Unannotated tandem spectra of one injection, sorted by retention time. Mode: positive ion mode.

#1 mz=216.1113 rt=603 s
[80.949]=1000
[148.115]=205
[90.976]=187
[147.107]=175
[108.980]=145
[80.916]=139
[157.072]=139
[188.085]=139
[150.119]=126
[201.117]=120
[173.095]=114
[175.084]=114
[148.979]=108
[198.099]=108
[205.134]=108
[171.089]=102
[197.069]=96

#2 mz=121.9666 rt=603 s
[121.966]=1000
[82.067]=38
[83.063]=38
[107.879]=35
[77.040]=24
[103.952]=24
[103.050]=18

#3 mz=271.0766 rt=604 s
[230.139]=1000
[148.084]=199
[183.029]=199
[208.046]=185
[182.026]=171
[231.131]=164
[140.018]=133
[141.018]=133
[110.080]=129
[149.081]=122
[172.085]=112
[229.053]=101
[216.096]=91
[225.071]=91
[130.069]=84
[135.008]=84
[121.059]=80
[81.069]=73
[149.063]=66
[254.112]=66
[231.098]=63
[147.078]=59
[213.075]=59
[228.112]=59
[230.112]=59
[173.054]=56
[243.107]=56

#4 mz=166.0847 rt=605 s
[124.087]=1000
[120.081]=332
[125.080]=138
[148.085]=83
[149.081]=50

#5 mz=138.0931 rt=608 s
[97.077]=1000
[98.097]=1000
[95.060]=680

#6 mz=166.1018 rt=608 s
[166.098]=1000
[124.086]=701
[148.087]=68
[125.069]=58
[125.089]=41
[149.090]=41
[123.093]=37
[84.044]=35
[125.110]=33
[151.008]=30
[83.057]=28

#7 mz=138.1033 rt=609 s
[138.105]=1000
[96.081]=57
[97.075]=46
[120.056]=46

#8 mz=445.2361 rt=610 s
[445.236]=1000
[443.335]=429
[443.223]=135
[179.068]=116
[389.167]=88
[333.112]=78
[331.953]=55
[443.508]=53
[233.017]=50
[101.073]=47
[443.163]=44
[337.003]=43
[399.235]=43
[101.118]=41
[263.953]=39
[247.093]=37
[442.339]=37
[175.028]=36
[190.022]=36
[308.158]=36
[313.365]=36
[375.106]=36
[442.369]=35
[242.918]=33
[117.090]=32
[217.109]=31
[298.047]=31
[343.165]=31
[375.145]=31
[158.958]=30
[226.919]=30
[277.043]=30
[377.156]=29
[159.962]=27
[259.034]=27
[388.215]=27

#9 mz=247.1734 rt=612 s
[124.086]=1000
[247.170]=157
[125.091]=151
[148.084]=151
[189.114]=66
[205.131]=52
[123.972]=50

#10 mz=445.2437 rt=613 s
[445.239]=1000
[443.329]=417
[90.979]=104
[263.954]=90
[443.220]=73
[331.944]=69
[399.234]=64
[315.094]=59
[295.120]=57
[443.253]=55
[226.950]=51
[389.172]=51
[311.146]=46
[376.931]=42
[264.948]=41
[255.126]=38
[201.020]=36
[317.972]=33
[354.992]=33
[83.087]=32
[111.040]=32
[170.027]=32
[158.967]=30
[210.068]=30
[443.394]=30
[137.058]=28
[184.977]=28
[211.127]=28
[233.022]=28
[134.016]=27
[217.133]=27
[397.006]=27
[442.295]=27
[108.923]=25
[331.026]=25
[181.068]=24

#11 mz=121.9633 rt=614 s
[121.965]=1000
[95.074]=26
[83.062]=23

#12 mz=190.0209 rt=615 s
[104.009]=1000
[87.976]=496
[105.004]=437
[165.989]=263
[107.055]=174
[163.134]=165
[131.059]=136
[147.018]=136
[148.007]=114
[149.101]=106
[149.078]=93
[137.091]=89
[105.041]=81
[116.064]=68
[122.018]=68
[161.089]=68

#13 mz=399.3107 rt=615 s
[399.306]=1000
[397.290]=97
[226.951]=59
[267.122]=46
[235.957]=33
[195.095]=31
[397.216]=27
[217.956]=25
[115.966]=24
[252.966]=24
[345.108]=24
[365.168]=24
[132.987]=21
[297.892]=21
[333.001]=21
[90.977]=20
[330.925]=20
[101.097]=19
[170.032]=19
[307.110]=19
[357.220]=19
[379.271]=19
[381.280]=19
[329.178]=18
[199.069]=17
[283.247]=17
[294.062]=17
[231.989]=16
[377.026]=16
[397.187]=16
[189.016]=15
[194.073]=15
[354.146]=15

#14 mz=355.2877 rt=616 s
[158.969]=1000
[353.261]=694
[297.126]=547
[353.152]=520
[353.195]=467
[162.996]=427
[255.136]=427
[181.080]=400
[271.990]=360
[213.105]=333
[311.189]=333
[90.970]=320
[226.943]=320
[230.137]=320
[279.109]=320
[249.112]=307
[80.949]=293
[283.177]=293
[353.224]=293
[103.076]=267
[147.012]=267
[184.897]=267
[254.143]=240
[267.125]=240
[313.069]=240
[218.029]=213
[254.056]=213

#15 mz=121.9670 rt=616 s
[121.965]=1000
[83.064]=29
[96.075]=21
[79.056]=19

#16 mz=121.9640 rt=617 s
[121.965]=1000
[95.061]=76
[107.085]=33
[83.061]=31
[98.951]=28
[81.066]=27
[81.046]=24
[103.952]=21

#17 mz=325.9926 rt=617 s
[90.977]=1000
[158.964]=351
[190.014]=102
[192.023]=86
[307.004]=81
[92.972]=79
[191.903]=79
[259.085]=76
[90.058]=74
[284.815]=74
[264.193]=69
[190.996]=66
[258.052]=66
[324.214]=66
[191.017]=64
[226.105]=64
[104.999]=61
[190.066]=61
[283.141]=61
[324.140]=61
[241.137]=59
[267.153]=59
[123.042]=56
[87.972]=51
[191.063]=51
[204.136]=51
[230.133]=51
[147.013]=48
[173.981]=48
[190.899]=48
[190.974]=48
[186.224]=46
[215.890]=46
[193.091]=43
[211.168]=43
[195.972]=41

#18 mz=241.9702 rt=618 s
[215.116]=1000
[143.060]=944
[175.031]=889
[184.092]=889
[225.123]=861
[186.091]=722
[200.095]=722
[107.963]=694
[195.967]=667
[229.098]=639
[213.980]=583
[187.106]=472
[226.110]=445

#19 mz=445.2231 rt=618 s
[443.339]=1000
[443.277]=265
[443.236]=217
[195.973]=148
[315.095]=138
[331.944]=138
[357.188]=127
[226.947]=94
[371.239]=94
[133.087]=90
[442.283]=88
[307.152]=85
[343.182]=83
[197.078]=78
[385.195]=76
[242.926]=74
[326.929]=74
[199.995]=71
[179.070]=69
[213.972]=69
[263.947]=67
[315.071]=67
[347.166]=67
[333.111]=65
[216.033]=62
[413.178]=62
[390.190]=60
[169.994]=58
[236.136]=58
[100.072]=55
[316.083]=53
[359.221]=53
[389.228]=53
[244.105]=51
[278.056]=51
[289.125]=51

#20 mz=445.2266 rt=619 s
[443.333]=1000
[399.238]=243
[263.958]=217
[226.947]=163
[443.226]=160
[443.258]=160
[259.030]=153
[179.068]=143
[389.171]=143
[195.968]=120
[307.152]=102
[132.990]=90
[210.892]=90
[442.172]=90
[309.016]=88
[314.010]=85
[293.156]=83
[90.981]=80
[385.170]=77
[389.057]=77
[194.129]=75
[277.004]=75
[380.182]=75
[158.970]=73
[183.065]=70
[287.132]=68
[442.330]=68
[80.949]=65
[199.119]=65
[175.955]=62
[213.922]=62
[265.072]=62
[302.288]=62
[123.040]=60
[216.918]=60
[234.019]=60

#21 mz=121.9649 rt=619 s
[121.966]=1000
[92.938]=28
[83.062]=17
[96.062]=15

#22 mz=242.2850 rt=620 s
[242.287]=1000
[87.976]=188
[136.097]=116
[107.957]=106
[173.985]=102
[121.063]=99
[162.087]=96
[203.083]=82
[187.090]=75
[195.970]=75
[216.130]=75
[202.093]=72
[132.051]=68
[226.136]=68
[152.950]=61
[184.099]=61
[201.111]=61
[185.105]=58
[90.974]=55

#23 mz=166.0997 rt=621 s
[166.097]=1000
[124.086]=791
[125.074]=62
[148.090]=32

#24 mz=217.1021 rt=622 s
[217.103]=1000
[90.977]=129
[80.949]=104
[149.112]=61
[149.080]=42
[82.945]=34
[109.075]=34
[80.937]=32
[176.029]=32
[160.072]=30
[190.139]=27

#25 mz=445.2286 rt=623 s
[445.233]=1000
[443.334]=593
[399.235]=99
[389.172]=80
[226.944]=76
[259.031]=70
[443.284]=70
[137.058]=66
[163.000]=51
[331.937]=51
[400.083]=46
[101.070]=43
[195.970]=43
[443.241]=42
[209.075]=41
[349.170]=41
[361.243]=41
[299.020]=39
[234.021]=38
[237.108]=38
[345.072]=38
[376.085]=38
[263.958]=36
[307.160]=35
[309.131]=35
[371.159]=34
[398.947]=34
[147.999]=32
[265.957]=32
[242.893]=31
[404.993]=31
[241.035]=30
[260.018]=30
[413.225]=30
[132.988]=28
[391.244]=28

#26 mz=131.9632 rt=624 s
[121.965]=1000
[86.097]=146
[122.963]=61

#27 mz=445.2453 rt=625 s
[443.332]=1000
[443.287]=214
[443.214]=172
[179.065]=170
[389.170]=143
[195.970]=124
[331.943]=121
[399.223]=116
[226.954]=112
[343.160]=104
[313.167]=95
[396.213]=78
[234.019]=75
[253.141]=75
[333.789]=75
[233.051]=73
[401.239]=73
[247.065]=70
[180.067]=63
[295.189]=63
[311.149]=63
[371.155]=63
[179.106]=61
[190.020]=58
[399.895]=58
[123.003]=56
[209.114]=56
[242.102]=56
[277.049]=56
[332.959]=56
[389.303]=56
[442.216]=56
[170.029]=53
[297.068]=53
[315.063]=53
[335.032]=53

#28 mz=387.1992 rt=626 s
[387.198]=1000
[385.255]=290
[341.197]=149
[385.297]=143
[168.036]=107
[216.927]=79
[385.156]=61
[148.009]=56
[293.935]=54
[226.969]=51
[123.039]=50
[152.959]=50
[226.947]=48
[316.279]=47
[318.999]=45
[339.071]=44
[125.083]=42
[316.104]=42
[174.139]=39
[197.073]=38
[88.983]=37
[205.060]=37
[80.948]=35
[252.945]=35
[302.124]=35
[373.078]=35
[385.125]=35
[87.963]=34
[169.039]=34
[241.141]=34
[170.033]=32
[184.969]=32
[211.056]=32
[278.089]=32
[341.077]=29
[343.200]=29

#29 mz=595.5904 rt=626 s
[504.927]=1000
[195.971]=350
[368.953]=337
[226.952]=281
[235.963]=226
[331.939]=224
[593.342]=163
[386.949]=155
[213.982]=150
[505.935]=145
[233.009]=134
[265.277]=132
[205.082]=121
[152.965]=113
[365.132]=100
[338.114]=95
[459.131]=95
[282.937]=92
[504.980]=92
[263.956]=89
[148.002]=84
[323.103]=82
[351.124]=82
[223.091]=79
[231.158]=79
[391.206]=79
[415.907]=79
[123.041]=76
[309.328]=76
[328.000]=76
[364.067]=76
[399.923]=76
[457.111]=74
[530.964]=74
[389.124]=71
[435.347]=71

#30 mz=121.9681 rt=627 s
[121.966]=1000
[82.065]=44
[106.062]=17

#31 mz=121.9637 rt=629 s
[121.965]=1000
[95.061]=28
[106.065]=24

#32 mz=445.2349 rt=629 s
[445.239]=1000
[443.337]=433
[213.981]=78
[195.972]=76
[179.065]=74
[226.950]=74
[333.107]=73
[389.172]=59
[331.952]=52
[443.218]=50
[399.234]=47
[315.100]=44
[319.247]=40
[443.251]=38
[158.964]=36
[99.046]=35
[342.191]=35
[170.827]=34
[333.990]=34
[148.009]=33
[353.226]=33
[310.950]=31
[371.145]=31
[399.182]=31
[234.012]=30
[298.016]=30
[315.074]=30
[443.401]=30
[177.046]=28
[276.949]=28
[379.162]=28
[197.077]=27
[332.679]=27
[334.104]=27
[345.173]=27
[400.923]=27

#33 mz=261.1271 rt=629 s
[261.128]=1000
[126.025]=296
[90.977]=223
[97.080]=134
[96.023]=127
[125.102]=120
[127.076]=113
[136.074]=93
[162.108]=89
[243.118]=86
[158.968]=82
[215.994]=76
[125.017]=69
[130.072]=69
[173.985]=69
[201.117]=62
[259.186]=62
[201.139]=58
[175.084]=55

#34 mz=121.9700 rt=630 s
[103.953]=1000
[119.082]=592
[82.063]=388
[83.060]=388

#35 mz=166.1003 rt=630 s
[166.099]=1000
[124.087]=948
[125.082]=95
[107.064]=51
[148.083]=50
[120.083]=38

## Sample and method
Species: Homo sapiens
Acquired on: impact
Sample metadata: extract: ethanol-water (9:1); material: feces; method: C18 reverse phase, ESI positive, Maxis Impact HD; clinical group: healthy; time: day 0
Title: Malawi Legume Study
